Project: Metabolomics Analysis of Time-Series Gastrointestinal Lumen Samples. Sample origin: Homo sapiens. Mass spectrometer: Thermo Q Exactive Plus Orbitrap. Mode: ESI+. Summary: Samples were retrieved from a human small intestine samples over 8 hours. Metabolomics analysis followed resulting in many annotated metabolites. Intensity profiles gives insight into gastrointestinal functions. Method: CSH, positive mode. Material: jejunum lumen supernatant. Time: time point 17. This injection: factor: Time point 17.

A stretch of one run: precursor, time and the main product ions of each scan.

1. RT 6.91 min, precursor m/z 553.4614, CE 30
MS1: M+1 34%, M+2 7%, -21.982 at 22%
strong (>30%): 553.4611
weak (<5%): 197.3630

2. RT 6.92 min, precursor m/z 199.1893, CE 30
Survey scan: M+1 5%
strong (>30%): 199.1895
weak (<5%): 74.0966 100.0763

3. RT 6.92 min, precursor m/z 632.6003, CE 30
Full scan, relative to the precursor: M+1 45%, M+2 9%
strong (>30%): 102.1281
medium (5-30%): 85.1015
weak (<5%): 482.5543

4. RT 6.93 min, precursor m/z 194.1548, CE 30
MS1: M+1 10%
strong (>30%): 194.1546
weak (<5%): 98.0604 135.0447

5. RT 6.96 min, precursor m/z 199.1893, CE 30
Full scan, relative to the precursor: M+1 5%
strong (>30%): 199.1894
weak (<5%): 74.0968 83.0858 84.0892

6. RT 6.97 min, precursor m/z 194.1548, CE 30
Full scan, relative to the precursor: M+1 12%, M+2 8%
strong (>30%): 194.1547
weak (<5%): 98.0602 135.0447

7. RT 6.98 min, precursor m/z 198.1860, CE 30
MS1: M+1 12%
strong (>30%): 198.1860
weak (<5%): 83.0858 97.1013

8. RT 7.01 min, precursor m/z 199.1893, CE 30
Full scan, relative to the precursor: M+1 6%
strong (>30%): 199.1894
weak (<5%): 74.0967 83.0858

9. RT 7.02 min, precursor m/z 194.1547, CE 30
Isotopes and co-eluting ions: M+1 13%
strong (>30%): 194.1547
weak (<5%): 98.0602 135.0444

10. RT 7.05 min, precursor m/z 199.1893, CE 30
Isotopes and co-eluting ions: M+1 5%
strong (>30%): 199.1894
weak (<5%): 74.0965 84.0890

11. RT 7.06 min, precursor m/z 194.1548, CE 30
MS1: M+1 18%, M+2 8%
strong (>30%): 194.1547
weak (<5%): 98.0604 135.0445

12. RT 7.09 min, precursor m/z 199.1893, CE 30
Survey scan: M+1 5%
strong (>30%): 199.1894
weak (<5%): 74.0967 83.0856 84.0891

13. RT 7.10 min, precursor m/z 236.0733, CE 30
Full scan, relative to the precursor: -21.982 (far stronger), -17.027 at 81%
strong (>30%): 104.0711 219.0482
medium (5-30%): 95.0491 141.0009 236.0718

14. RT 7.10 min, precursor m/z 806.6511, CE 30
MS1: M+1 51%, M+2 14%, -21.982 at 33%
strong (>30%): 806.6512
weak (<5%): 200.9749 374.4249 395.9088

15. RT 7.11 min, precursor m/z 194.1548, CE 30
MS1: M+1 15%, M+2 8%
strong (>30%): 194.1546
weak (<5%): 84.0447 98.0603 135.0446

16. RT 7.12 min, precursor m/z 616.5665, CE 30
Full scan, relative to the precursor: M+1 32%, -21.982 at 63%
strong (>30%): 616.5660
weak (<5%): 106.0903 142.8509 255.7240

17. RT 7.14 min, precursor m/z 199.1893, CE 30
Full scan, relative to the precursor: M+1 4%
strong (>30%): 199.1895
weak (<5%): 74.0965 100.0760

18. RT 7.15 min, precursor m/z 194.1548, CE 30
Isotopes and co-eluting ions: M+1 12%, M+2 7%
strong (>30%): 194.1547
weak (<5%): 98.0603 135.0444

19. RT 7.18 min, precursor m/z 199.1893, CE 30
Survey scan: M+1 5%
strong (>30%): 199.1893
weak (<5%): 74.0966

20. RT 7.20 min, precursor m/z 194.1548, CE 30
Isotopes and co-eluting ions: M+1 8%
strong (>30%): 194.1547
weak (<5%): 135.0445

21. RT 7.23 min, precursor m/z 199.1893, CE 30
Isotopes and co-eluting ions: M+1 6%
strong (>30%): 199.1894
weak (<5%): 74.0967 83.0856 100.0758

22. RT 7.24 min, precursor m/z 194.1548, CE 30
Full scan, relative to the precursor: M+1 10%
strong (>30%): 194.1546
weak (<5%): 84.0447 98.0603 135.0446

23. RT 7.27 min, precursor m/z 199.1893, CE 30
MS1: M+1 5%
strong (>30%): 199.1894
weak (<5%): 74.0966 83.0858

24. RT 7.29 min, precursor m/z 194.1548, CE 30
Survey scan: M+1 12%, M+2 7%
strong (>30%): 194.1546
weak (<5%): 98.0606 135.0445

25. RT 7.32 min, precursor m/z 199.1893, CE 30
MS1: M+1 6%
strong (>30%): 199.1895
weak (<5%): 74.0967

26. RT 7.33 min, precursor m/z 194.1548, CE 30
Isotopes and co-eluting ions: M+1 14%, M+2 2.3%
strong (>30%): 194.1547
weak (<5%): 98.0603 135.0445

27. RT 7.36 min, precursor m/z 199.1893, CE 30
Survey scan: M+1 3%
strong (>30%): 199.1894
weak (<5%): 74.0966 83.0856 100.0757

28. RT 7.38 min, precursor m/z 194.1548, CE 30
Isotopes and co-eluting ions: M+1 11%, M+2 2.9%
strong (>30%): 194.1546
weak (<5%): 98.0604 135.0444

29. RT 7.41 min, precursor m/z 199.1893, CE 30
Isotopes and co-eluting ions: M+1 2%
strong (>30%): 199.1895
weak (<5%): 74.0967 100.0759

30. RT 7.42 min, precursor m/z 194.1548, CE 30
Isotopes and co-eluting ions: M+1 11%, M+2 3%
strong (>30%): 194.1546
weak (<5%): 84.0447 98.0602 135.0445

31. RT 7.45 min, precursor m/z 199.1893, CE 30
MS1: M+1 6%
strong (>30%): 199.1894
weak (<5%): 74.0965 83.0858 100.0758

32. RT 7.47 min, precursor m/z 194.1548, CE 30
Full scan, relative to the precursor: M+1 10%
strong (>30%): 194.1546
weak (<5%): 98.0603 135.0445

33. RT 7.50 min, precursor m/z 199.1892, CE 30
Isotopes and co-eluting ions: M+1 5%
strong (>30%): 199.1894
weak (<5%): 74.0967 83.0857

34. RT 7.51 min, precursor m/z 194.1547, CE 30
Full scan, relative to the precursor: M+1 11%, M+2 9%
strong (>30%): 194.1547
weak (<5%): 98.0603 135.0445

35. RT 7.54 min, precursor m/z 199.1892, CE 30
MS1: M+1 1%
strong (>30%): 199.1894
weak (<5%): 74.0965 84.0891 111.1171

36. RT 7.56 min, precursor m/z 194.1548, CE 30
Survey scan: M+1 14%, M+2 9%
strong (>30%): 194.1546
weak (<5%): 98.0602 135.0446

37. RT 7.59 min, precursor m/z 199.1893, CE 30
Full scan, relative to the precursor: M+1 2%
strong (>30%): 199.1893
weak (<5%): 74.0965

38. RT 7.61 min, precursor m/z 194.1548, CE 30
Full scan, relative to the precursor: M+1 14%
strong (>30%): 194.1546
weak (<5%): 135.0445

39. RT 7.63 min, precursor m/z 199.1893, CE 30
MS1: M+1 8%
strong (>30%): 199.1893
weak (<5%): 74.0966 83.0857

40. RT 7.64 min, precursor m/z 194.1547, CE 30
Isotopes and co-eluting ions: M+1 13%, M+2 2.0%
strong (>30%): 194.1546
weak (<5%): 98.0602 135.0447

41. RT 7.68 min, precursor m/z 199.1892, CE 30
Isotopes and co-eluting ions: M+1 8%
strong (>30%): 199.1893
weak (<5%): 74.0965

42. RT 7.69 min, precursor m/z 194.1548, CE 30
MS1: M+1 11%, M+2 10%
strong (>30%): 194.1546
weak (<5%): 98.0603 135.0444

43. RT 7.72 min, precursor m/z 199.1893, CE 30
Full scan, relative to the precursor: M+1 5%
strong (>30%): 199.1894
weak (<5%): 74.0967 84.0890 100.0760

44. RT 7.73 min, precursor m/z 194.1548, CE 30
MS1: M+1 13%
strong (>30%): 194.1546
weak (<5%): 98.0602 135.0445

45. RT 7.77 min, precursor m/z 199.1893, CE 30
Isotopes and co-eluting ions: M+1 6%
strong (>30%): 199.1894
weak (<5%): 74.0968

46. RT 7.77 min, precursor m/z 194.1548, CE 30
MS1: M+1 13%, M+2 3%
strong (>30%): 194.1546
weak (<5%): 98.0601 135.0445

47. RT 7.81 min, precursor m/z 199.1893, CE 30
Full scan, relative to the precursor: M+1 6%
strong (>30%): 199.1893
weak (<5%): 74.0965 83.0858 84.0891

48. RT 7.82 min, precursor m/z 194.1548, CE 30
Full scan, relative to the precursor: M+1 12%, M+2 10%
strong (>30%): 194.1546
weak (<5%): 98.0602 135.0444

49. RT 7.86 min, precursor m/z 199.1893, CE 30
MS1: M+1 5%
strong (>30%): 199.1894
weak (<5%): 74.0966 111.1171

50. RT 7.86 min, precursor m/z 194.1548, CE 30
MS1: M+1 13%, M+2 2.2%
strong (>30%): 194.1546
weak (<5%): 98.0602 135.0445

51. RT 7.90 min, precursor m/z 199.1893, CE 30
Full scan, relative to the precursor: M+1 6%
strong (>30%): 199.1894
weak (<5%): 74.0968 83.0859 98.1048 100.0763
